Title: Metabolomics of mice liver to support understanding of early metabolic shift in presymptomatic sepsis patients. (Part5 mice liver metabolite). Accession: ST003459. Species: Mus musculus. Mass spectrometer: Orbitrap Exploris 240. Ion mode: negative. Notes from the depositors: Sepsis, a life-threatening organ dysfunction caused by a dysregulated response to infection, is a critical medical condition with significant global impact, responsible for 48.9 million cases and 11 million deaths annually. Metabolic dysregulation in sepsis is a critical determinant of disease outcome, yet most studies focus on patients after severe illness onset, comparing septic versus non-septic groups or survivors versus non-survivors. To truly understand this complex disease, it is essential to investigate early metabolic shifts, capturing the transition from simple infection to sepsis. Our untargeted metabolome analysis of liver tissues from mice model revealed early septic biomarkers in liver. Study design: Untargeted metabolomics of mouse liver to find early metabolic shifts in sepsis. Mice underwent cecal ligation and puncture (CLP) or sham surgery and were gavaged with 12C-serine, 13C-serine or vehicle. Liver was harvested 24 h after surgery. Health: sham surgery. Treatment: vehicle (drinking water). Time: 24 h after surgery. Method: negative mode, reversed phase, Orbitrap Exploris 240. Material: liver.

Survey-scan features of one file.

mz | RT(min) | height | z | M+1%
239.067 | 7.96 | 1.2e5 | - | -
407.169 | 7.96 | 1.1e5 | - | -
223.134 | 7.96 | 8.8e4 | - | -
418.041 | 7.96 | 6.8e4 | - | -
430.067 | 7.96 | 5.5e4 | - | -
236.105 | 7.96 | 5.0e4 | - | -
420.038 | 7.96 | 4.9e4 | - | -
571.321 | 7.97 | 6.0e4 | - | -
180.067 | 7.97 | 5.2e4 | - | -
538.826 | 7.97 | 4.3e4 | - | -
471.837 | 7.98 | 6.7e4 | - | -
608.809 | 8.00 | 1.3e5 | - | -
435.206 | 8.00 | 9.8e4 | - | -
384.935 | 8.00 | 6.2e4 | - | -
239.129 | 8.01 | 3.0e5 | - | -
133.907 | 8.01 | 1.0e5 | - | -
195.139 | 8.01 | 8.8e4 | - | -
219.951 | 8.01 | 8.6e4 | - | -
331.249 | 8.02 | 2.6e5 | - | -
147.947 | 8.02 | 4.9e4 | - | -
463.967 | 8.02 | 4.3e4 | - | -
473.996 | 8.03 | 1.2e5 | 1 | 34
241.914 | 8.03 | 4.2e4 | - | -
429.988 | 8.04 | 1.5e5 | - | -
419.959 | 8.04 | 1.2e5 | - | -
194.082 | 8.04 | 7.9e4 | - | -
102.934 | 8.04 | 7.6e4 | - | -
617.767 | 8.04 | 5.1e4 | - | -
147.939 | 8.04 | 4.8e4 | - | -
540.822 | 8.05 | 2.2e5 | - | -
243.160 | 8.05 | 1.4e5 | - | -
318.798 | 8.05 | 4.9e4 | - | -
294.869 | 8.05 | 4.4e4 | - | -
343.893 | 8.05 | 4.3e4 | - | -
316.875 | 8.06 | 8.0e4 | - | -
470.839 | 8.06 | 7.7e4 | - | -
492.195 | 8.06 | 4.9e4 | - | -
660.169 | 8.08 | 2.3e5 | 1 | 47
601.324 | 8.08 | 1.1e5 | - | -
435.206 | 8.08 | 7.8e4 | - | -
593.796 | 8.08 | 4.9e4 | - | -
219.951 | 8.10 | 6.6e4 | - | -
688.753 | 8.10 | 6.1e4 | - | -
487.994 | 8.10 | 4.8e4 | - | -
390.044 | 8.11 | 2.9e5 | - | -
380.015 | 8.11 | 2.5e5 | - | -
334.010 | 8.11 | 1.4e5 | - | -
128.878 | 8.11 | 1.4e5 | - | -
344.038 | 8.11 | 1.1e5 | - | -
362.049 | 8.11 | 9.1e4 | - | -
382.012 | 8.11 | 7.7e4 | - | -
390.872 | 8.11 | 4.3e4 | - | -
346.054 | 8.12 | 1.5e5 | - | -
227.165 | 8.12 | 1.3e5 | - | -
187.861 | 8.12 | 9.3e4 | - | -
336.026 | 8.12 | 8.9e4 | - | -
676.797 | 8.12 | 7.4e4 | - | -
394.085 | 8.12 | 6.6e4 | - | -
548.798 | 8.12 | 5.1e4 | - | -
404.114 | 8.12 | 4.3e4 | - | -
411.306 | 8.13 | 1.1e5 | - | -
439.889 | 8.13 | 5.5e4 | - | -
199.887 | 8.14 | 5.2e4 | - | -
175.910 | 8.14 | 4.5e4 | - | -
384.861 | 8.15 | 1.0e5 | - | -
102.934 | 8.15 | 6.4e4 | - | -
556.765 | 8.15 | 5.8e4 | - | -
622.761 | 8.16 | 6.1e4 | - | -
362.941 | 8.16 | 5.2e4 | - | -
191.932 | 8.16 | 4.9e4 | - | -
327.831 | 8.16 | 4.6e4 | - | -
542.822 | 8.17 | 9.4e4 | - | -
738.768 | 8.17 | 4.2e4 | - | -
119.908 | 8.18 | 1.6e5 | - | -
223.901 | 8.18 | 8.9e4 | - | -
396.891 | 8.18 | 8.2e4 | - | -
406.847 | 8.18 | 5.6e4 | - | -
114.918 | 8.19 | 1.0e5 | - | -
371.901 | 8.19 | 8.9e4 | - | -
209.834 | 8.19 | 8.7e4 | - | -
180.906 | 8.19 | 8.3e4 | - | -
488.829 | 8.19 | 6.8e4 | - | -
145.923 | 8.19 | 6.4e4 | - | -
198.932 | 8.19 | 4.6e4 | - | -
295.137 | 8.22 | 4.3e4 | - | -
194.082 | 8.23 | 3.0e5 | - | -
325.907 | 8.23 | 4.2e4 | - | -
592.837 | 8.24 | 7.0e4 | - | -
88.933 | 8.25 | 5.1e4 | - | -
544.819 | 8.25 | 4.4e4 | - | -
620.764 | 8.26 | 9.7e4 | - | -
102.933 | 8.26 | 8.7e4 | - | -
445.977 | 8.26 | 5.7e4 | - | -
604.792 | 8.26 | 5.0e4 | - | -
470.979 | 8.27 | 1.5e5 | - | -
456.006 | 8.27 | 1.2e5 | - | -
525.989 | 8.27 | 8.8e4 | - | -
444.022 | 8.27 | 7.0e4 | - | -
530.867 | 8.27 | 6.8e4 | - | -
388.874 | 8.28 | 1.4e5 | - | -
185.845 | 8.28 | 1.4e5 | - | -
250.884 | 8.28 | 5.4e4 | - | -
508.875 | 8.28 | 5.1e4 | - | -
515.823 | 8.29 | 3.1e5 | - | -
420.841 | 8.29 | 2.4e5 | - | -
498.785 | 8.29 | 2.0e5 | - | -
238.937 | 8.29 | 1.6e5 | - | -
350.858 | 8.29 | 1.4e5 | - | -
219.951 | 8.29 | 1.3e5 | - | -
158.939 | 8.29 | 7.5e4 | - | -
125.899 | 8.29 | 7.4e4 | - | -
175.962 | 8.29 | 6.6e4 | - | -
406.862 | 8.29 | 6.1e4 | - | -
106.944 | 8.29 | 5.6e4 | - | -
114.949 | 8.29 | 5.6e4 | - | -
237.931 | 8.29 | 5.6e4 | - | -
103.920 | 8.29 | 5.1e4 | - | -
446.161 | 8.29 | 5.1e4 | - | -
161.894 | 8.29 | 4.7e4 | - | -
186.934 | 8.29 | 4.2e4 | - | -
257.176 | 8.30 | 5.3e4 | - | -
524.849 | 8.31 | 1.1e5 | - | -
792.690 | 8.31 | 9.5e4 | - | -
243.890 | 8.34 | 1.7e5 | - | -
206.855 | 8.34 | 6.1e4 | - | -
102.933 | 8.34 | 5.8e4 | - | -
238.858 | 8.34 | 5.1e4 | - | -
219.863 | 8.35 | 1.5e5 | - | -
226.966 | 8.35 | 8.8e4 | - | -
226.900 | 8.35 | 7.4e4 | - | -
219.845 | 8.35 | 5.0e4 | - | -
158.908 | 8.36 | 2.0e5 | - | -
228.846 | 8.36 | 1.8e5 | - | -
223.901 | 8.37 | 1.1e5 | - | -
343.893 | 8.37 | 5.1e4 | - | -
305.860 | 8.37 | 5.1e4 | - | -
602.793 | 8.38 | 9.4e4 | - | -
601.762 | 8.39 | 6.5e4 | - | -
589.762 | 8.39 | 6.4e4 | - | -
343.260 | 8.40 | 3.0e5 | 1 | 17
316.801 | 8.40 | 7.5e4 | - | -
437.221 | 8.40 | 6.8e4 | - | -
209.923 | 8.41 | 5.9e4 | - | -
160.893 | 8.41 | 4.5e4 | - | -
328.213 | 8.42 | 1.8e5 | - | -
193.857 | 8.42 | 5.9e4 | - | -
164.836 | 8.44 | 7.3e4 | - | -
324.835 | 8.44 | 4.9e4 | - | -
393.894 | 8.44 | 4.8e4 | - | -
520.911 | 8.44 | 4.2e4 | - | -
242.944 | 8.45 | 1.7e5 | - | -
102.934 | 8.45 | 8.8e4 | - | -
216.883 | 8.45 | 8.0e4 | - | -
339.807 | 8.45 | 5.9e4 | - | -
209.919 | 8.45 | 4.2e4 | - | -
378.918 | 8.46 | 1.1e5 | - | -
310.931 | 8.46 | 1.0e5 | - | -
299.234 | 8.46 | 9.0e4 | - | -
216.864 | 8.46 | 7.9e4 | - | -
514.894 | 8.46 | 6.0e4 | - | -
199.900 | 8.47 | 4.5e4 | - | -
204.018 | 8.48 | 5.0e4 | - | -
576.862 | 8.48 | 4.4e4 | - | -
387.286 | 8.49 | 6.4e4 | - | -
178.911 | 8.49 | 5.6e4 | - | -
289.895 | 8.49 | 4.2e4 | - | -
183.848 | 8.50 | 2.0e5 | - | -
333.136 | 8.50 | 2.0e5 | - | -
350.125 | 8.50 | 1.6e5 | - | -
150.876 | 8.50 | 1.3e5 | - | -
401.123 | 8.50 | 1.1e5 | - | -
102.933 | 8.50 | 6.5e4 | - | -
310.857 | 8.50 | 6.1e4 | - | -
411.078 | 8.50 | 5.8e4 | - | -
479.066 | 8.50 | 5.7e4 | - | -
615.041 | 8.50 | 4.5e4 | - | -
157.899 | 8.51 | 2.1e5 | - | -
226.892 | 8.51 | 1.6e5 | - | -
214.867 | 8.51 | 1.3e5 | - | -
161.850 | 8.51 | 1.2e5 | - | -
213.873 | 8.51 | 7.9e4 | - | -
172.909 | 8.51 | 4.9e4 | - | -
517.968 | 8.51 | 4.9e4 | - | -
165.844 | 8.51 | 4.2e4 | - | -
205.840 | 8.52 | 2.5e5 | - | -
203.886 | 8.52 | 2.3e5 | - | -
142.914 | 8.52 | 1.9e5 | - | -
253.919 | 8.52 | 1.6e5 | - | -
163.847 | 8.52 | 1.1e5 | - | -
123.878 | 8.52 | 9.3e4 | - | -
163.897 | 8.52 | 9.3e4 | - | -
511.793 | 8.52 | 7.5e4 | - | -
375.843 | 8.52 | 6.1e4 | - | -
252.916 | 8.53 | 1.9e5 | - | -
303.913 | 8.53 | 1.5e5 | - | -
133.907 | 8.53 | 1.5e5 | - | -
219.951 | 8.53 | 9.6e4 | - | -
102.933 | 8.53 | 8.3e4 | - | -
209.923 | 8.53 | 7.0e4 | - | -
324.881 | 8.53 | 5.4e4 | - | -
